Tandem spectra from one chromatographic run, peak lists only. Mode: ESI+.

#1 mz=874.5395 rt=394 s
837.4887 : 16
752.4302 : 16
682.3996 : 16
681.3939 : 45
666.4180 : 10
648.4042 : 9
627.4252 : 25
626.4245 : 74
582.3260 : 13
509.3063 : 13
455.2668 : 26
454.2650 : 100
442.2671 : 12
381.2473 : 26
356.1990 : 11
355.1974 : 57
296.1960 : 17
256.1296 : 22

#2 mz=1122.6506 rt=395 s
1122.6444 : 10
1019.5933 : 5
924.5109 : 10
838.5025 : 10
837.4799 : 27
753.4326 : 11
752.4276 : 26
682.3953 : 18
681.3941 : 45
583.3206 : 8
582.3365 : 15
456.2700 : 11
455.2683 : 30
454.2636 : 100
369.2070 : 12
355.1946 : 29
327.1981 : 6
256.1327 : 13

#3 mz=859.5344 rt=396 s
823.4714 : 23
771.5618 : 13
738.4130 : 19
668.3829 : 19
667.3781 : 50
627.4271 : 30
626.4237 : 100
509.3073 : 17
455.2700 : 15
454.2688 : 53
441.2542 : 16
440.2530 : 33
426.2733 : 23
381.2489 : 36
355.1955 : 58
296.1966 : 25
256.1290 : 31
184.0736 : 53

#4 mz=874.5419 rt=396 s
681.3918 : 40
667.3822 : 17
649.4042 : 18
648.4069 : 29
627.4348 : 21
626.4252 : 58
582.3299 : 21
509.3076 : 22
468.2781 : 18
455.2674 : 36
454.2667 : 100
440.2495 : 18
381.2515 : 32
369.2071 : 16
355.1964 : 84
296.1953 : 25
256.1288 : 36
184.0732 : 46

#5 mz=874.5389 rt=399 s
837.4832 : 22
752.4295 : 23
681.3921 : 52
667.3741 : 28
627.4331 : 25
626.4229 : 79
582.3229 : 18
468.2882 : 25
455.2712 : 21
454.2634 : 100
442.2637 : 22
440.2498 : 19
381.2496 : 40
369.2111 : 53
355.1982 : 23
296.1953 : 25
256.1313 : 38
184.0747 : 45

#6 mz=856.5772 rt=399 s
692.4784 : 36
678.4578 : 60
676.4465 : 39
544.3602 : 32
513.3604 : 33
512.3578 : 58
510.3401 : 33
496.3620 : 35
454.2604 : 37
440.2500 : 29
402.2456 : 36
384.2402 : 32
377.3185 : 29
355.1990 : 50
296.1954 : 34
256.1299 : 51
236.1494 : 100
134.0465 : 32

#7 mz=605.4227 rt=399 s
605.4233 : 100
566.3456 : 4
433.3196 : 4
398.2257 : 4
385.2222 : 3
324.2327 : 4
277.2223 : 3
272.1329 : 3
271.1293 : 10
256.1243 : 3
229.1899 : 5
215.1711 : 4
211.1453 : 8
193.1217 : 3
175.1194 : 2
142.0929 : 3
135.1181 : 3
125.0988 : 3

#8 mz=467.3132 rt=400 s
467.3124 : 100
465.3513 : 4
465.2936 : 8
450.2999 : 3
269.1463 : 3
261.2557 : 3
235.1500 : 4
233.1659 : 3
203.1076 : 3
195.1166 : 3
189.1629 : 8
177.1120 : 3
175.1499 : 5
165.0872 : 3
157.1096 : 3
135.0777 : 3
105.0751 : 3
98.9892 : 3

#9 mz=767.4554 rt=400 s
767.4561 : 100
679.3684 : 47
608.3435 : 34
607.3443 : 86
574.3399 : 33
573.3434 : 66
467.3106 : 39
461.2509 : 85
447.2338 : 79
445.2567 : 30
435.2336 : 39
349.1664 : 31
335.1474 : 39
333.2006 : 60
263.1248 : 48
221.1119 : 32
211.0557 : 30
207.0956 : 35

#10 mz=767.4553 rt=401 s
767.4551 : 33
621.3596 : 16
608.3481 : 27
607.3450 : 60
587.3533 : 20
573.3419 : 38
519.2596 : 19
461.2516 : 76
459.2690 : 16
448.2374 : 22
447.2338 : 100
445.2601 : 43
389.2281 : 21
335.1442 : 30
333.2035 : 34
277.1442 : 18
221.1157 : 16
207.0992 : 24

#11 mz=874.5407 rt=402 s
838.4841 : 13
837.4844 : 22
752.4291 : 22
682.3914 : 27
681.3922 : 75
666.4200 : 13
627.4254 : 34
626.4222 : 99
582.3225 : 13
455.2664 : 27
454.2659 : 100
442.2636 : 22
381.2498 : 35
370.2180 : 15
369.2118 : 53
296.1950 : 26
270.1470 : 27
184.0730 : 22

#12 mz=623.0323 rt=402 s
623.0313 : 98
558.0146 : 35
541.0102 : 12
540.0060 : 100
478.9884 : 4
477.9876 : 41
475.9930 : 24
457.9821 : 6
455.9847 : 20
415.9722 : 15
413.9780 : 15
393.9704 : 21
353.9540 : 6
351.9614 : 9
333.9495 : 5
331.9541 : 13
289.9430 : 7
269.9366 : 4

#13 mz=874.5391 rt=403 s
838.4806 : 13
837.4848 : 27
752.4379 : 16
681.3901 : 59
627.4250 : 38
626.4257 : 57
509.3127 : 17
468.2796 : 13
455.2673 : 16
454.2654 : 100
442.2595 : 16
381.2480 : 33
370.2121 : 12
369.2150 : 64
357.2078 : 12
296.1985 : 32
270.1407 : 19
184.0737 : 73

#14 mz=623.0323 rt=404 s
623.0313 : 100
558.0170 : 33
541.0097 : 13
540.0054 : 99
478.9851 : 5
477.9880 : 38
475.9933 : 23
457.9812 : 7
455.9870 : 19
415.9724 : 15
413.9759 : 15
393.9695 : 23
353.9554 : 5
351.9590 : 7
333.9484 : 4
331.9535 : 12
287.9471 : 4
269.9366 : 5

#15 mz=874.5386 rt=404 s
837.4829 : 17
695.4155 : 17
681.3958 : 25
627.4211 : 24
626.4240 : 55
613.4124 : 17
612.4103 : 47
509.3088 : 27
483.3059 : 32
469.2831 : 30
468.2785 : 100
454.2647 : 18
382.2501 : 25
381.2552 : 42
369.2142 : 92
296.1949 : 32
270.1456 : 46
184.0739 : 88

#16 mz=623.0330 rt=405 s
623.0319 : 95
558.0164 : 35
541.0091 : 10
540.0067 : 100
478.9883 : 5
477.9874 : 40
475.9938 : 23
457.9832 : 8
455.9860 : 18
415.9721 : 15
413.9749 : 16
393.9699 : 20
353.9568 : 5
351.9596 : 7
333.9486 : 4
331.9528 : 11
289.9430 : 6
269.9343 : 4

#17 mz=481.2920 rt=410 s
481.2921 : 100
479.3159 : 6
451.2754 : 5
449.2637 : 7
269.1832 : 5
266.2540 : 4
217.1251 : 4
213.1196 : 4
175.1503 : 4
173.0993 : 4
170.1030 : 4
159.1139 : 5
140.0631 : 4
137.0617 : 4
130.0733 : 5
119.0874 : 4
111.1189 : 5
109.0996 : 5

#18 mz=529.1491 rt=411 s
529.1486 : 92
487.1280 : 6
486.1244 : 29
485.1223 : 100
483.1076 : 8
467.1135 : 14
459.1310 : 5
458.1301 : 24
457.1277 : 88
442.0985 : 7
441.0952 : 20
439.1153 : 11
429.0953 : 4
423.0843 : 5
415.1130 : 5
414.1072 : 10
413.1015 : 33
397.1052 : 4

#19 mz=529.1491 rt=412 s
529.1486 : 86
487.1271 : 5
486.1264 : 28
485.1226 : 100
483.1070 : 5
468.1156 : 4
467.1133 : 11
459.1356 : 4
458.1313 : 26
457.1279 : 91
442.1004 : 6
441.0977 : 18
439.1181 : 12
423.0842 : 7
415.1135 : 5
414.1054 : 12
413.1010 : 38
397.1055 : 4

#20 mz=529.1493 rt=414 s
529.1488 : 58
487.1259 : 5
486.1252 : 26
485.1227 : 100
468.1154 : 3
467.1108 : 11
459.1344 : 5
458.1300 : 28
457.1272 : 98
442.1007 : 4
441.0964 : 17
439.1161 : 12
423.0866 : 4
415.1133 : 5
414.1059 : 9
413.1007 : 40
412.0941 : 3
397.1068 : 5

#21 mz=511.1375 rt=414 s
511.1377 : 16
509.5788 : 3
508.5796 : 7
469.1157 : 7
468.1163 : 27
467.1119 : 99
425.0964 : 9
424.0893 : 27
423.0848 : 100

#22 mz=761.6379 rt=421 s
393.3126 : 8
392.3139 : 40
374.3022 : 6
264.1824 : 2
263.1826 : 16
262.1780 : 100
261.1693 : 3
250.1771 : 3
233.1753 : 2
192.1362 : 3

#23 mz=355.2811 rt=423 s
355.2811 : 62
339.3786 : 21
338.3767 : 100
311.2912 : 5
297.3332 : 13
296.3293 : 63
282.3205 : 2
258.1731 : 3
100.1126 : 3

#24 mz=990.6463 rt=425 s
990.6494 : 100
988.6357 : 1
931.6098 : 1
930.6327 : 1
745.5016 : 3
744.4962 : 9
531.3084 : 1
520.2708 : 1
519.2661 : 3
515.3318 : 1
497.2799 : 1
481.2867 : 1
479.3109 : 1
469.1245 : 1
261.1794 : 1
233.1152 : 1
220.1389 : 1
219.2063 : 1

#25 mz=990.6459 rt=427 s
990.6478 : 100
987.5993 : 5
744.5288 : 5
744.4816 : 5
661.3716 : 5
519.3246 : 6
519.2566 : 6
516.3486 : 9
515.3240 : 8
497.3437 : 5
481.3650 : 5
467.3089 : 16
377.3183 : 9
333.1982 : 11
275.1298 : 7
259.1657 : 5
195.0957 : 6
161.1280 : 5

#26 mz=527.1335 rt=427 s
527.1357 : 34
486.1229 : 2
485.1184 : 16
484.1107 : 27
483.1069 : 100
468.0927 : 2
457.1284 : 4
456.1217 : 4
455.1119 : 3
441.0935 : 4
440.0870 : 11
439.0817 : 21
423.0880 : 6
413.1035 : 3
412.0878 : 5
411.0866 : 11
396.0988 : 3

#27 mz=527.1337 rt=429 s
527.1339 : 17
486.1281 : 6
485.1207 : 15
484.1124 : 36
483.1092 : 100
483.0476 : 3
465.0968 : 6
457.1252 : 6
455.1102 : 4
441.1093 : 5
440.0879 : 8
439.0802 : 21
424.0933 : 4
423.0835 : 6
413.1053 : 5
412.0953 : 4
411.0854 : 16
396.0962 : 5

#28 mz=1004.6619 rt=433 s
1004.6623 : 100
945.6531 : 1
944.6453 : 2
760.5220 : 1
759.5184 : 3
758.5167 : 6
524.3397 : 1

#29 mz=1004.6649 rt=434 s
1004.6647 : 100
1002.6511 : 2
945.6450 : 1
944.6427 : 1
760.5140 : 1
759.5209 : 3
758.5164 : 7

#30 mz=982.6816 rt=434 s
637.4251 : 16
525.3496 : 15
524.3446 : 62
516.3715 : 7
468.3230 : 20
467.3220 : 82
459.3384 : 5
369.2595 : 18
368.2549 : 100
346.2604 : 16
341.2607 : 6
340.2615 : 30
328.2482 : 5
286.2413 : 7
270.2170 : 15
255.1701 : 25
214.2038 : 5
213.1940 : 8

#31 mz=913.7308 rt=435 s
457.3660 : 7
440.3563 : 18
439.3557 : 64
412.3632 : 28
411.3602 : 81
393.3506 : 12
249.1848 : 46
231.2081 : 7
221.1880 : 6
217.1973 : 10
207.1743 : 8
205.1948 : 17
204.1829 : 7
203.1786 : 38
192.1828 : 15
191.1784 : 100
189.1621 : 9
163.1467 : 15

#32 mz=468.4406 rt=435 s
468.4396 : 38
394.3681 : 2
370.3584 : 3
369.3528 : 22
368.3498 : 100
329.3200 : 3
328.3180 : 14
312.2963 : 15
311.2927 : 75
123.1169 : 3
102.0932 : 12

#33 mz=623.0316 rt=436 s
623.0292 : 96
558.0162 : 32
541.0107 : 11
540.0054 : 100
477.9893 : 45
475.9943 : 23
457.9846 : 6
455.9865 : 18
415.9718 : 15
413.9769 : 15
395.9635 : 5
393.9702 : 22
353.9530 : 5
351.9606 : 10
331.9549 : 12
290.9286 : 5
289.9448 : 8
269.9365 : 5

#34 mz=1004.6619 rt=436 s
1004.6642 : 100
1002.6632 : 9
758.5071 : 9
607.3247 : 4
557.3835 : 4
540.2524 : 5
509.3355 : 5
501.3493 : 5
481.2955 : 7
479.3414 : 6
445.2579 : 6
445.2267 : 4
441.2680 : 5
291.1170 : 6
273.1798 : 5
264.1446 : 4
213.1585 : 5
119.0484 : 4

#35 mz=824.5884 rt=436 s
789.5669 : 14
788.5739 : 26
773.5746 : 33
772.5731 : 66
770.5607 : 14
756.5785 : 17
718.4860 : 31
566.3686 : 16
513.3602 : 29
512.3572 : 90
496.3615 : 42
494.3530 : 26
481.2927 : 16
260.1500 : 21
237.1487 : 16
236.1497 : 100
184.0731 : 33
144.1014 : 22

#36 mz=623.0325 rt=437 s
623.0304 : 100
559.0198 : 4
558.0148 : 33
541.0072 : 12
540.0038 : 98
478.9882 : 5
477.9862 : 35
475.9928 : 20
457.9814 : 6
455.9875 : 16
415.9703 : 11
413.9758 : 12
393.9704 : 23
351.9582 : 8
331.9525 : 12
289.9416 : 7
287.9456 : 4
269.9350 : 4

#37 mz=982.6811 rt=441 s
736.5336 : 7
637.4221 : 9
525.3453 : 18
524.3421 : 50
516.3655 : 7
468.3233 : 23
467.3209 : 75
459.3401 : 5
439.3232 : 5
369.2573 : 20
368.2529 : 100
346.2560 : 12
341.2602 : 6
340.2590 : 29
270.2157 : 20
256.1757 : 5
255.1691 : 24
213.1975 : 11

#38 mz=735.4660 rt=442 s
647.3776 : 73
607.3481 : 40
576.3603 : 43
575.3558 : 100
573.3646 : 38
557.3450 : 66
501.2850 : 36
487.2667 : 91
463.2660 : 38
447.2349 : 65
435.2342 : 52
423.2347 : 97
407.2400 : 66
405.2579 : 44
391.2454 : 39
335.2192 : 72
263.1257 : 82
207.0996 : 46

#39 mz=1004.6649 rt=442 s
1004.6634 : 100
945.6852 : 1
944.6594 : 2
759.5161 : 4
758.5128 : 8
645.3571 : 1
573.4222 : 1
525.3235 : 1
451.3194 : 1
395.2387 : 1
341.2138 : 1
293.2121 : 1
274.2263 : 1
266.1207 : 1
201.1277 : 1
195.1002 : 1
173.1312 : 1
173.0969 : 1

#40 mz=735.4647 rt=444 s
735.4670 : 12
647.3754 : 19
608.3474 : 16
607.3439 : 47
575.3546 : 24
573.3411 : 26
557.3448 : 12
487.2667 : 21
462.2535 : 11
461.2498 : 37
452.3208 : 21
451.3169 : 29
448.2381 : 26
447.2346 : 100
445.2560 : 28
335.1455 : 14
263.1252 : 21
207.0994 : 16

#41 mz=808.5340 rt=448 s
621.4683 : 10
614.3763 : 10
600.5011 : 21
599.5045 : 44
492.3774 : 14
491.3718 : 22
487.2637 : 21
352.1533 : 34
337.2733 : 20
263.2383 : 19
245.2293 : 15
229.1449 : 12
198.1481 : 11
184.0734 : 100
180.1386 : 50
173.1207 : 12
109.1026 : 13
95.0874 : 13

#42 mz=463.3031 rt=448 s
447.2871 : 7
405.2457 : 5
404.2512 : 18
403.2454 : 100
344.2332 : 4
343.2226 : 18
319.1938 : 4
317.2491 : 8
303.2318 : 5
235.1321 : 5
205.1256 : 6
179.0688 : 4
177.0853 : 5
171.1187 : 4
145.1008 : 6
137.1340 : 4
109.1034 : 4
95.0867 : 7

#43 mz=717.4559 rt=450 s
683.4454 : 12
629.3724 : 16
589.3401 : 14
578.5275 : 29
577.5175 : 65
571.3492 : 9
557.3488 : 17
477.2537 : 9
447.2392 : 11
436.3345 : 12
335.2190 : 13
308.2959 : 9
265.2519 : 14
263.1140 : 9
223.1288 : 10
211.0578 : 15
184.0725 : 100
109.0982 : 9

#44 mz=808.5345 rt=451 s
600.5247 : 8
600.4962 : 8
599.5010 : 13
492.3668 : 5
491.3734 : 12
465.2953 : 5
395.2447 : 10
352.1506 : 7
339.2870 : 5
337.2723 : 12
279.2378 : 5
263.2353 : 6
207.9993 : 6
185.0748 : 12
184.0738 : 100
180.1368 : 7
175.1508 : 5
109.1035 : 8

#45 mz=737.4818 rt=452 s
737.4839 : 60
607.3815 : 30
499.3812 : 26
498.3784 : 46
475.3769 : 41
475.2682 : 33
474.3773 : 100
461.2485 : 35
435.2550 : 29
423.2397 : 31
389.2339 : 29
335.1469 : 37
333.2029 : 58
323.1466 : 40
317.2092 : 28
281.1370 : 27
236.1499 : 62
223.1316 : 44

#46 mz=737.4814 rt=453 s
737.4834 : 85
607.3439 : 55
577.3663 : 37
504.3776 : 33
498.3791 : 46
474.3769 : 100
461.2477 : 76
435.2314 : 35
423.2344 : 66
335.1445 : 50
333.2033 : 36
323.1440 : 45
311.1457 : 53
263.1225 : 56
236.1497 : 72
223.1312 : 53
207.0977 : 34
139.0376 : 65

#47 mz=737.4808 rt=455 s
737.4765 : 100
607.3442 : 36
577.3707 : 95
573.3401 : 29
474.3833 : 39
447.2344 : 36
435.2366 : 58
424.2403 : 28
423.2342 : 78
407.2356 : 37
349.1616 : 41
335.1473 : 41
322.1375 : 36
263.1254 : 92
253.1025 : 34
223.1297 : 54
211.0572 : 54
207.0991 : 36

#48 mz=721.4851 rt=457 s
719.4749 : 23
631.3898 : 42
591.3705 : 21
579.5202 : 22
578.5182 : 50
577.5191 : 98
577.3668 : 16
561.3710 : 17
503.2580 : 17
479.2584 : 22
463.2757 : 17
423.2396 : 24
308.2929 : 30
263.1248 : 32
239.2362 : 17
184.0723 : 100
135.1203 : 17
109.0983 : 20

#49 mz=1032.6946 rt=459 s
1032.6949 : 100
1030.6855 : 1
944.6312 : 1
760.5222 : 1
759.5258 : 3
758.5185 : 6

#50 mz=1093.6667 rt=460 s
1093.6700 : 100
1091.6553 : 4
1060.6719 : 4
1059.6619 : 5
1006.5866 : 3
1005.5794 : 6
948.5766 : 5
947.5736 : 8
935.5613 : 4
934.5604 : 10
933.5590 : 19
931.5878 : 4
915.5414 : 4
899.5524 : 5
787.4651 : 5
773.4507 : 6
603.3537 : 4
589.3372 : 5

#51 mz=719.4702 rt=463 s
719.4690 : 25
631.3777 : 18
591.3505 : 16
590.3487 : 18
589.3351 : 35
578.5216 : 37
577.5183 : 100
560.3591 : 22
559.3597 : 22
519.2867 : 14
461.2446 : 16
447.2683 : 19
447.2294 : 27
423.2343 : 14
335.2186 : 20
263.1250 : 14
211.0581 : 23
184.0730 : 89

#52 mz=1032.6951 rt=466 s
1032.6953 : 100
1003.6038 : 1
1002.5595 : 4
971.5949 : 1
970.5638 : 2
969.5619 : 2
759.5157 : 3
758.5116 : 6
733.4141 : 1
593.6796 : 1
592.6742 : 2
561.2625 : 1
489.2014 : 1
463.2874 : 1
411.3219 : 2
260.1702 : 1
259.1677 : 17
191.1062 : 1

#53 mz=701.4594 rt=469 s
701.4604 : 33
615.3876 : 40
613.3726 : 100
567.3278 : 77
527.2984 : 87
503.2973 : 39
487.2655 : 53
463.2678 : 42
391.2426 : 56
335.2185 : 42
333.2016 : 45
317.2056 : 41
303.1564 : 47
247.1299 : 43
223.1314 : 49
211.0565 : 39
209.1165 : 39
184.0728 : 35

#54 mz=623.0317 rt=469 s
623.0328 : 100
620.7039 : 6
559.0184 : 5
558.0173 : 32
541.0069 : 12
540.0058 : 98
477.9884 : 41
475.9940 : 26
457.9827 : 6
455.9878 : 20
415.9720 : 17
413.9752 : 14
395.9687 : 5
393.9696 : 23
351.9582 : 8
331.9516 : 11
290.9270 : 5
289.9424 : 7

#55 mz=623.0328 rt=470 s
623.0323 : 99
620.7045 : 5
558.0167 : 33
541.0060 : 12
540.0065 : 100
477.9900 : 41
475.9937 : 23
457.9841 : 6
455.9877 : 19
415.9718 : 12
413.9789 : 16
393.9688 : 20
353.9554 : 4
351.9578 : 10
331.9518 : 11
289.9439 : 6
287.9483 : 5
269.9373 : 4

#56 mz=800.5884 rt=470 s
800.5865 : 11
766.5835 : 11
749.5781 : 30
748.5750 : 40
733.5809 : 15
732.5760 : 39
655.5013 : 11
654.4970 : 19
641.4834 : 16
640.4790 : 44
638.5020 : 11
628.4797 : 26
510.3411 : 12
475.3831 : 33
474.3782 : 100
456.3675 : 21
236.1488 : 56
184.0732 : 17

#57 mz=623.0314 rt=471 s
623.0325 : 97
620.7070 : 6
558.0165 : 34
541.0093 : 11
540.0064 : 100
477.9893 : 37
475.9919 : 19
457.9833 : 7
455.9873 : 19
415.9721 : 13
413.9758 : 14
393.9703 : 20
373.9664 : 5
353.9547 : 5
351.9581 : 7
333.9482 : 4
331.9527 : 11
289.9431 : 4

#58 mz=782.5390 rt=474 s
782.5381 : 37
612.3750 : 14
583.3719 : 9
582.3577 : 9
554.3358 : 13
404.3146 : 17
391.2985 : 7
390.2966 : 18
321.2584 : 7
320.2568 : 24
313.1237 : 12
312.1190 : 10
203.0532 : 27
202.0430 : 8
201.0380 : 31
185.0760 : 7
185.0411 : 9
184.0740 : 100

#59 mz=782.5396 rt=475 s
782.5396 : 19
764.5237 : 4
612.3721 : 7
583.3713 : 4
582.3635 : 5
554.3331 : 4
404.3135 : 8
390.2965 : 14
321.2573 : 4
320.2532 : 12
313.1249 : 5
312.1193 : 5
203.0526 : 16
202.0449 : 6
201.0364 : 23
185.0751 : 4
185.0426 : 6
184.0738 : 100

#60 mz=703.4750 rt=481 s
616.3889 : 39
615.3872 : 100
597.3739 : 43
575.3553 : 30
527.2959 : 61
502.3639 : 52
487.2664 : 79
475.2654 : 41
463.2651 : 90
446.2600 : 43
445.2533 : 38
391.2445 : 53
335.2178 : 57
317.2091 : 37
247.1313 : 33
223.1308 : 56
211.0574 : 44
209.1149 : 36

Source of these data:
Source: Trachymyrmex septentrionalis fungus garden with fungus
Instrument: maXis
Method: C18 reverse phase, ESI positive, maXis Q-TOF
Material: fungus garden
Strain: JKS1884
Extract: dichloromethane-methanol 2:1
Study: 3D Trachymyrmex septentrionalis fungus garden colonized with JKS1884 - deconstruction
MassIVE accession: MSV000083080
